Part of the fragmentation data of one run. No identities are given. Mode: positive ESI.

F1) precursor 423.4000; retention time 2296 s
m/z:
137.1594 151.1914 179.2166 311.2918 364.6511 366.7048 368.0853 369.0498 407.2058
Abund:
17 26 18 18 7 45 100 8 9

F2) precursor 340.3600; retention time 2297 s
m/z:
74.0697 88.1223 95.0534 111.0704 137.1590 177.2296 184.1418 226.2605 265.2996 283.0680 285.1612 309.2593 325.2457
Abund:
100 11 13 48 19 21 10 17 17 55 18 9 12

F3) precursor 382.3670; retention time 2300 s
m/z:
95.0854 97.1011 109.1010 113.0593 156.0654 270.3138 298.3099 323.3305 340.3562 349.3335 352.3572 354.3721 364.3563 382.3721
Abund:
6 4 4 4 10 4 14 30 16 5 13 11 27 100

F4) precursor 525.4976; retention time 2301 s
m/z:
255.1203 268.2958 296.3302 297.2015 331.9286 332.9344 350.9449 355.9288 413.2025 469.2849 477.8984 484.8952 502.9126 525.5030
Abund:
35 8 11 7 9 8 8 37 7 28 10 10 7 100

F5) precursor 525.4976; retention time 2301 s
m/z:
255.2131 339.3950 451.4933 462.6656 465.4563 467.4803 469.3032 478.6989 479.7136 481.7138 491.5297 495.5535 506.9990 508.6555
Abund:
29 16 9 19 29 42 80 10 22 22 11 10 67 100

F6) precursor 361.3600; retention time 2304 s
m/z:
135.0895 137.1395 149.1111 163.1987 165.1473 175.1588 177.1929 203.1769 217.2114 245.2374 259.2726 287.3317 305.2200 343.4154
Abund:
16 8 19 17 8 9 10 8 33 10 11 12 65 100

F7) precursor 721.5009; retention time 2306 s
m/z:
184.0661 606.8282 609.6393 623.8333 647.6566 661.0166 661.7584 662.7061 663.5610 665.5004 689.8026 702.8368 703.8258 704.7169
Abund:
56 20 16 34 18 20 45 23 41 21 19 51 100 21

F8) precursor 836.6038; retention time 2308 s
m/z:
227.9064 651.7466 653.7423 694.7844 706.7026 734.6012 738.8879 749.7515 759.7555 776.8632 777.7689 802.8341 818.7311 819.8947
Abund:
35 23 14 10 11 39 11 20 20 7 100 7 53 76

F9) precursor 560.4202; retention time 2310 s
m/z:
441.4771 442.4824 448.5009 473.4343 498.5850 499.9048 501.5912 503.6007 504.5518 515.5286 516.7263 541.5775 542.5910 543.5739
Abund:
15 22 6 73 16 10 12 17 29 83 7 49 100 16

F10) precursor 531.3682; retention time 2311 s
m/z:
447.2223 473.4144 474.5688 475.4791 476.5296 485.7046 487.4968 488.7409 489.6944 497.5726 499.6946 500.6583 513.6865 514.6042
Abund:
5 100 11 8 12 8 10 5 6 6 5 6 40 61

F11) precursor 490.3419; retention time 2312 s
m/z:
378.4634 381.7032 398.1513 402.3309 403.3942 415.7087 443.5287 444.5440 455.5261 458.7171 472.5693 476.3373 481.7395 482.5724
Abund:
6 3 5 4 5 4 5 5 4 4 100 4 6 5

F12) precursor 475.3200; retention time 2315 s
m/z:
106.9252 241.1169 268.9235 280.7320 306.1328 308.7741 320.9184 330.3878 361.1908 362.1961 363.1985 418.2608 419.2618 453.7954
Abund:
4 4 4 4 5 5 5 4 8 63 100 11 48 4

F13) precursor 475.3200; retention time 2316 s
m/z:
361.3149 362.2956 363.3250 417.3893 418.3929 419.3653 420.1057
Abund:
2 7 6 12 77 100 3

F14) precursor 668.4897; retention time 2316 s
m/z:
195.2039 196.2446 196.9507 650.0446 650.9294
Abund:
15 100 14 3 6

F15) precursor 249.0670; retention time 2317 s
m/z:
102.1166 121.9894 132.1142 133.0710 135.1688 155.1910 173.1838 179.1523 193.0439 203.2354 203.9336 221.2786 231.2302 231.9809
Abund:
4 3 97 15 12 7 5 3 8 3 3 8 100 23

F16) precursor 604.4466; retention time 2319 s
m/z:
449.7232 473.5668 523.5643 532.8002 541.7722 544.6865 546.7350 547.8885 548.6227 559.6485 560.9834 585.8773 586.7364 587.6866
Abund:
11 31 13 9 17 18 21 20 20 14 12 35 100 29

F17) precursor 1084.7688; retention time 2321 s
m/z:
255.3191 256.1416 299.3308 359.4095 387.4782 487.5264 515.6214 559.6570 813.8555 1067.3115 1068.1166
Abund:
100 7 3 3 4 3 3 3 3 5 24

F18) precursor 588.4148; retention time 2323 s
m/z:
473.4810 515.5086 527.9952 528.7247 529.7007 530.6078 531.5574 532.6789 542.9190 543.6652 552.8380 569.7941 570.7024 571.7415
Abund:
53 10 9 24 18 41 13 39 14 19 11 21 100 13

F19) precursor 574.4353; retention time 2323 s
m/z:
473.4247 474.4907 475.4786 476.5764 501.5738 515.6046 517.5720 518.6664 519.6604 529.6309 530.7042 539.6738 556.6844 557.6420
Abund:
16 51 38 25 18 11 30 60 36 21 13 15 54 100

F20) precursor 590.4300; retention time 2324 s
m/z:
116.1070 117.1104 118.1226 174.1959 213.8205 269.3273 291.2299 311.2574 325.1659 333.7138 361.1768 374.4238 484.5189 575.4820
Abund:
51 18 100 4 4 4 6 19 4 4 6 5 5 6

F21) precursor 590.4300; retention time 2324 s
m/z:
449.7366 478.7464 490.6939 530.5795 532.6348 534.6539 544.8453 545.6232 546.7628 572.2635 572.9717 573.7073 574.7676 575.8621
Abund:
15 19 11 21 17 34 15 61 12 73 92 100 19 26

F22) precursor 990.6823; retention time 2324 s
m/z:
592.5203 666.5206 808.7958 879.0177 898.7158 903.9401 906.0510 917.0507 918.8712 928.7817 931.2042 954.7556 959.0101 974.2311
Abund:
43 41 43 100 75 53 74 37 58 38 40 98 38 46

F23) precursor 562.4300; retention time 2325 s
m/z:
390.4307 467.2549 473.5193 474.4623 475.4470 501.6063 502.5996 504.5981 505.6064 516.6735 517.5699 543.5937 544.5982 545.5446
Abund:
18 13 35 56 73 10 15 18 13 11 15 52 100 15

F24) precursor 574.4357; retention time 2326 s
m/z:
455.7361 473.4634 474.4959 475.4777 515.7249 516.5969 517.7812 518.6544 529.7070 537.7195 538.5932 555.6997 556.6102 557.6308
Abund:
6 51 100 90 7 43 35 20 14 9 6 29 44 17

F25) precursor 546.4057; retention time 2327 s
m/z:
434.1414 472.8692 473.5441 474.5066 483.6571 488.8867 489.7752 490.5194 500.5870 501.6518 510.5894 527.7383 528.6685 529.6020
Abund:
3 6 100 20 2 7 33 17 2 3 2 13 20 17

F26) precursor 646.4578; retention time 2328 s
m/z:
174.1795 175.1336 375.9147 534.6317 541.6848 548.7151 575.8675 583.7684 588.8048 590.6546 610.7784 627.7108 628.6820 629.7733
Abund:
100 3 4 5 5 8 3 5 5 4 3 9 93 9

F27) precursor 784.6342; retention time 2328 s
m/z:
184.1980 361.3298 417.4293 473.4413 474.4437 577.6893 599.6393 643.8251 654.5602 724.6752 725.6812 726.7502 766.7899 767.6760
Abund:
7 2 11 100 4 3 6 5 2 3 15 3 8 6

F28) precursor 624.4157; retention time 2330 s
m/z:
152.1069 314.6657 473.6871 525.7392 526.4474 540.7244 543.3685 564.5154 568.1447 578.8098 586.7700 590.5961 606.6798 607.6359
Abund:
15 18 24 24 15 15 21 26 69 15 14 16 100 59

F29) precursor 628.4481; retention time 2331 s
m/z:
156.1365 156.8272 473.4373 474.3469 475.5683 555.7321 610.8613 611.7347
Abund:
100 3 42 2 3 6 6 3

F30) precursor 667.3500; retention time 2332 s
m/z:
195.0474 609.6640 610.7585 611.6693 648.6868 649.7068
Abund:
100 3 2 3 3 7

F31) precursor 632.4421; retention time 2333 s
m/z:
142.0908 160.1200 473.5181 476.7314 518.5516 519.5759 520.5501 527.5671 545.6055 574.8549 587.6426 613.7973 614.6136 615.6364
Abund:
19 55 5 7 7 38 22 12 12 5 7 9 100 5

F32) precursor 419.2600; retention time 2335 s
m/z:
127.1705 149.0132 167.1331 275.2169 293.2724 361.3951 362.3107 363.2856 364.1848 401.4747
Abund:
3 3 4 4 4 4 36 100 2 9

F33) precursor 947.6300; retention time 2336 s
m/z:
96.9982 249.0672 286.9897 305.1292 306.1334 361.1924 362.1958 363.1985 390.4037 417.2561 418.2578 419.2582 507.4024 739.8881
Abund:
4 4 23 17 12 100 99 32 3 22 27 10 3 3

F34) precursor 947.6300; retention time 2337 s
m/z:
305.2925 361.2831 362.3251 363.4062 417.3862 418.4072 419.3926 473.4507 474.4842 475.4685 683.7514 862.7535
Abund:
3 22 27 7 28 29 13 56 100 55 3 4

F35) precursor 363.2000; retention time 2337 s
m/z:
249.0675 250.0711 251.0734 305.1305 306.1337 307.1364 363.1993
Abund:
11 21 3 22 100 19 36

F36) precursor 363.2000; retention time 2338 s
m/z:
305.2722 306.2747 307.2463 307.9371
Abund:
24 100 29 3

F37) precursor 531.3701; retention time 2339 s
m/z:
139.1289 155.0904 163.0973 372.3147 382.6952 403.4647 404.2159 416.3553 464.5027 471.9762 475.5262 501.5124 513.8749 514.6683
Abund:
16 13 51 29 22 67 26 57 23 48 64 13 100 20

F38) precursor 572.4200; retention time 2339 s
m/z:
100.1121 361.1924 417.2552 473.3177 514.3439
Abund:
100 5 16 16 5

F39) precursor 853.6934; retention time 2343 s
m/z:
176.7984 183.0847 194.8647 283.0184 286.9901 287.9935 288.9946 309.3258 313.3304 349.3574 353.3742 381.3832 548.4747 593.4534
Abund:
3 3 3 54 45 15 9 100 4 100 3 70 8 5

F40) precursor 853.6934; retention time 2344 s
m/z:
287.0591 288.0519 350.2576 382.1849 548.7806 593.7253 668.8290 741.9022 768.4370 793.6687 794.7837 808.8167 835.9500 836.8590
Abund:
19 11 13 100 66 47 12 16 11 10 13 12 27 11

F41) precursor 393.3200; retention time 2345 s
m/z:
281.3264 309.3748 310.1521 337.4052 364.8586 366.2957 376.4524
Abund:
4 100 9 4 5 5 13

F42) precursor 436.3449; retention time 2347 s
m/z:
154.1391 338.4022 379.4450 380.3603 391.3932 419.3935 420.0931
Abund:
3 6 3 4 18 100 4

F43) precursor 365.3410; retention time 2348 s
m/z:
95.0856 97.1012 109.1012 111.1169 113.0597 123.1168 127.0753 137.0961 137.1324 151.1480 155.1065 165.1637 179.1428 347.3304
Abund:
66 33 100 28 47 93 23 21 69 60 36 30 21 31

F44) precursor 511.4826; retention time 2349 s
m/z:
140.1035 140.8138 451.5535 455.4467 477.6804 478.7061 493.7185 494.7051 495.6811
Abund:
27 4 2 13 18 18 11 100 3

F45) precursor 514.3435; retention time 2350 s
m/z:
402.4005 458.4829 459.1728 496.6882 497.5602
Abund:
17 100 7 4 3

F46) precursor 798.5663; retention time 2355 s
m/z:
184.1033 184.8701 409.3775 516.5996 522.5564 534.5682 615.7552 657.7986 738.7419 739.7532 762.8403 764.7906 780.7606 781.8052
Abund:
100 4 3 3 2 3 3 2 3 10 3 5 61 3

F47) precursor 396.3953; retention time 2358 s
m/z:
137.1742 165.1898 308.6793 324.3850 337.6721 352.7840 366.6693 368.6755 380.1755
Abund:
7 9 6 16 24 9 34 100 15

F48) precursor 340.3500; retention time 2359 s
m/z:
137.1699 138.1130 149.1859 306.1212 324.3249
Abund:
34 39 47 59 100

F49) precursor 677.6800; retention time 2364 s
m/z:
341.6508 547.5351 553.6285 554.6665 565.7062 601.8087 603.5959 617.8195 619.8053 621.5939 633.7607 645.9376 659.5927 660.6918
Abund:
7 5 46 9 6 6 11 16 14 22 5 5 100 8

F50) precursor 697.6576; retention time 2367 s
m/z:
511.5186 599.7625 600.6740 605.7911 621.7890 623.7950 634.5205 637.7929 638.6575 639.6428 661.7713 665.8083 679.7585 680.5876
Abund:
14 76 22 16 20 17 14 55 34 16 19 31 100 64

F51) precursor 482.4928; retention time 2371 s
m/z:
169.1889 422.5197 425.4903 426.3342 434.7242 435.7862 436.7114 437.6516 445.7018 446.6678
Abund:
9 3 3 4 4 3 4 100 3 4

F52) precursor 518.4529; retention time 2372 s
m/z:
251.2652 291.2241 360.4322 363.4340 389.4424 406.4432 407.3488 473.4500 499.6043 501.5380
Abund:
5 6 4 9 3 100 3 42 3 21

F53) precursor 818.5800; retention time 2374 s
m/z:
184.1536 481.5684 633.8794 677.7872 679.8307 704.6293 706.7711 758.8679 759.7386 782.7607 784.8588 799.4563 800.8167 801.9297
Abund:
11 3 25 6 2 4 5 3 4 6 24 2 100 10

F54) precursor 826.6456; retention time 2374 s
m/z:
146.9801 163.1218 184.0730 185.0780 207.9975 260.2292 271.9471 279.3296 284.3306 286.9900 297.2348 490.3430 641.5096 778.9005
Abund:
5 4 83 5 9 3 4 4 100 10 3 9 22 5

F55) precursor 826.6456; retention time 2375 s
m/z:
433.4707 489.4249 641.7275 684.7863 685.7750 696.6680 714.8123 728.8235 739.7650 766.9082 767.7976 768.8568 808.7856 809.9218
Abund:
8 100 71 8 8 16 25 9 21 11 39 8 51 10

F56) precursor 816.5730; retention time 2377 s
m/z:
184.2327 631.7941 662.6378 675.7665 702.8018 780.8340 782.8188 798.8103 799.9211
Abund:
4 22 8 4 8 19 51 100 5

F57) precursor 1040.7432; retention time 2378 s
m/z:
227.2579 227.9089 255.3077 255.9484 299.3277 359.3287 387.4525 487.5897 531.5449 559.6467 769.7493 797.7711 1022.5431 1023.9353
Abund:
58 6 100 11 3 4 3 2 2 3 3 2 2 24

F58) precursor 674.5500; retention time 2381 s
m/z:
184.1750 503.5919 528.7183 557.7223 560.6392 561.6685 562.6364 598.7333 612.8246 613.7519 614.7382 656.7392 657.8130 658.7621
Abund:
13 3 3 4 20 100 48 4 4 38 17 4 3 5

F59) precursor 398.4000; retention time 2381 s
m/z:
86.0583 123.0220 125.1649 128.0546 139.0767 211.2039 323.3934 355.3997 362.7068 366.4529 369.4468 379.7063 381.4220 382.3432
Abund:
14 5 7 36 9 4 47 5 5 18 28 42 100 4

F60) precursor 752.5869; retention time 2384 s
m/z:
227.2607 227.8786 359.3438 734.8423 735.8696
Abund:
100 11 3 2 5

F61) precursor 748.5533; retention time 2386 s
m/z:
184.1033 227.2737 228.0770 443.3507 522.6041 730.8231 731.7458
Abund:
6 100 5 3 3 15 53

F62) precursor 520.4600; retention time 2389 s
m/z:
251.2865 252.2585 363.4133 364.4355 365.4207 390.4576 406.4852 407.4656 408.4494 502.6885
Abund:
3 3 3 9 3 3 29 100 36 4

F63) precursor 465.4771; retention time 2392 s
m/z:
140.1559 140.9778 339.3985 390.7377 409.4211 410.2963 420.5106 435.7306 448.4661
Abund:
100 6 2 3 83 2 34 2 16

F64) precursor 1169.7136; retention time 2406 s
m/z:
399.4919 575.8004 755.8280 805.8566 835.9430 878.8280 884.8766 1058.1808 1084.9312 1109.9309 1112.1206 1133.4854 1137.9690 1151.3579
Abund:
61 52 69 63 79 68 62 64 60 50 100 53 63 80

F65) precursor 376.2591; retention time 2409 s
m/z:
124.1609 207.2167 277.2847 293.3637 302.3007 320.3771 331.4091 357.8337 359.3654
Abund:
19 33 18 100 19 66 31 73 92

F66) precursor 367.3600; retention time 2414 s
m/z:
109.0895 123.1256 137.1478 181.2101 205.2391 213.2470 239.2603 247.2587 269.3171 283.3495 307.3296 311.3315 349.4260 350.2795
Abund:
4 8 4 3 5 4 4 3 7 11 3 14 100 10

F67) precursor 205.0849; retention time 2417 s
m/z:
71.9043 88.0262 147.1312 149.0793 149.8731 151.1328 177.2148 203.1064
Abund:
2 3 6 100 17 3 4 6

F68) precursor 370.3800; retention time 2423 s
m/z:
142.0955 195.1694 227.2833 241.2932 283.1946 295.1360 296.3308 301.1997 311.3625 313.3576 328.0336 329.1404 353.3508 353.9883
Abund:
18 14 14 12 8 29 13 19 17 11 13 100 70 10

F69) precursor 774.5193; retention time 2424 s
m/z:
184.0983 508.5688 615.7859 633.8043 642.6564 661.7783 662.8384 713.9238 714.8950 716.8529 738.8207 756.1329 756.8015 757.5311
Abund:
17 2 2 6 7 4 3 3 4 2 3 11 100 7

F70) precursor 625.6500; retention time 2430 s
m/z:
315.3610 493.5932 523.6985 524.6561 551.5579 562.7750 565.6847 567.6732 569.3684 580.8395 589.6199 593.6858 607.6586 608.6779
Abund:
24 16 16 17 15 13 44 35 71 18 12 13 100 22

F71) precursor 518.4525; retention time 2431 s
m/z:
251.2931 264.3185 291.2523 363.4138 364.4511 405.4642 406.4463 407.4547 462.5241 473.4969 500.6665 501.5652 502.5450
Abund:
5 15 8 11 2 9 100 2 3 13 9 26 3

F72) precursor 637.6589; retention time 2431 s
m/z:
140.1445 141.1477 280.7310 312.3250 326.3420 369.2070 374.1712 430.2205 431.2264 502.4492 515.4775 562.6374 581.2401 581.3119
Abund:
28 14 14 35 100 15 15 17 23 14 14 14 54 26

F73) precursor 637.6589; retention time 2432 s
m/z:
327.3966 374.1231 430.4420 525.4912 577.6910 579.7612 581.5085 592.6702 601.7153 602.6256 605.7280 619.6250 620.5941 628.9332
Abund:
78 7 21 7 21 22 100 11 14 10 17 88 30 10

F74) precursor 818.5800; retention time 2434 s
m/z:
184.1182 536.3718 633.7812 664.6897 677.7314 698.6947 704.6251 705.5967 716.6360 759.7220 782.8334 784.7915 800.8149 801.7883
Abund:
6 8 24 4 4 3 9 2 7 5 7 30 100 6

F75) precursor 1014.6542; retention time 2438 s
m/z:
510.6959 528.6519 529.5410 673.0996 690.7661 816.0420 852.8196 853.5979 929.8320 938.7848 954.9626 956.7053 996.9991 997.8676
Abund:
18 100 8 4 30 3 67 4 4 3 3 3 13 14

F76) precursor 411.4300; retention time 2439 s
m/z:
109.1298 113.0472 127.0757 149.1641 217.2046 327.3618 339.3790 376.4645
Abund:
21 15 16 15 46 100 15 29

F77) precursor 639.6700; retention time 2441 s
m/z:
329.3264 515.6293 563.7106 565.6578 576.6888 579.6919 581.7321 582.9701 583.6722 594.4931 603.6697 621.6264 622.5967 630.8195
Abund:
15 24 16 27 24 62 29 32 68 16 15 100 19 15

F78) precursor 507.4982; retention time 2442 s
m/z:
183.1738 227.2687 255.2850 281.3168 417.6736 433.4763 447.5245 461.7265 462.4967 477.4827 489.5786 499.0585
Abund:
2 9 12 3 2 5 8 5 2 4 100 23

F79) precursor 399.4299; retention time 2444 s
m/z:
129.0546 154.8388 175.1118 189.1273 199.0730 203.1424 231.1741 273.2220 305.0590 311.3140 312.3269 369.3906 371.0675 381.3826
Abund:
7 5 20 10 18 12 100 10 6 16 6 16 6 5

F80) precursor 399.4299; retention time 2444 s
m/z:
128.1553 189.2438 199.1785 203.2602 229.2688 232.0594 255.2796 274.1786 299.2900 300.3605 340.3803 341.7051 343.3177 355.4197
Abund:
4 4 18 8 2 9 33 2 100 11 2 7 9 3

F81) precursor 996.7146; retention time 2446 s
m/z:
227.2682 359.3655 387.4263 487.5031 510.6076 515.5184 531.6265 559.6335 834.8875 978.3596 979.9062
Abund:
100 3 3 4 5 6 4 4 2 2 34

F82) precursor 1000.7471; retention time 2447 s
m/z:
227.2002 255.2315
Abund:
96 100

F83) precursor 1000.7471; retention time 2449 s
m/z:
255.2947 255.9695 299.3547 359.3953 387.4003 838.9280 983.2490 984.0366
Abund:
100 11 4 5 5 4 3 12

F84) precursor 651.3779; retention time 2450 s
m/z:
184.0731 185.0769 483.1929 511.2245 539.2548 595.3174 651.3802
Abund:
14 3 14 2 100 40 7

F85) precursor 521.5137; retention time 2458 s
m/z:
123.0394 140.1618 255.3096 349.6757 421.7018 433.5245 437.4057 443.6900 448.7181 463.6932 464.7413 489.6801 491.6611 504.6645
Abund:
5 10 7 7 8 9 5 7 19 36 10 20 8 100

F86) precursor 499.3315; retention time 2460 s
m/z:
387.2081 443.2704 499.3331
Abund:
12 100 17

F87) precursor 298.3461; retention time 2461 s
m/z:
297.3347 298.1984 298.2315 298.2417 298.2619 298.3105 298.3465
Abund:
10 1 1 1 1 60 100

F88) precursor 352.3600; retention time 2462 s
m/z:
125.0826 128.1480 142.1630 166.1380 184.2382 184.9951 212.2645 227.2634 241.0914 269.2790 282.3452 283.1304 293.3443 333.6843
Abund:
28 10 23 6 82 5 99 5 6 11 100 5 8 6

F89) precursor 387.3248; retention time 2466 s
m/z:
173.0800 201.1621 201.9321 203.2581 219.1936 331.3275 369.4565
Abund:
6 100 4 2 10 4 6

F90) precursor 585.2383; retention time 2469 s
m/z:
211.2117 340.1118 475.4945 529.6188 566.8483 568.2672
Abund:
18 14 3 4 9 100

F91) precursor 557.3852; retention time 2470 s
m/z:
445.5183 483.5901 497.5543 498.5999 499.4601 500.5994 501.5003 502.1080 512.6891 520.5680 521.7457 538.7097 539.6545 540.6142
Abund:
5 5 5 4 7 10 100 5 4 5 5 29 62 14

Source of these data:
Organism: Homo sapiens
Acquired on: LTQ Orbitrap Velos
Treatment: mock infection
Material: primary human airway epithelial cells
Method: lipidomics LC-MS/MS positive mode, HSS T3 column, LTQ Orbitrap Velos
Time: 12 h
Project: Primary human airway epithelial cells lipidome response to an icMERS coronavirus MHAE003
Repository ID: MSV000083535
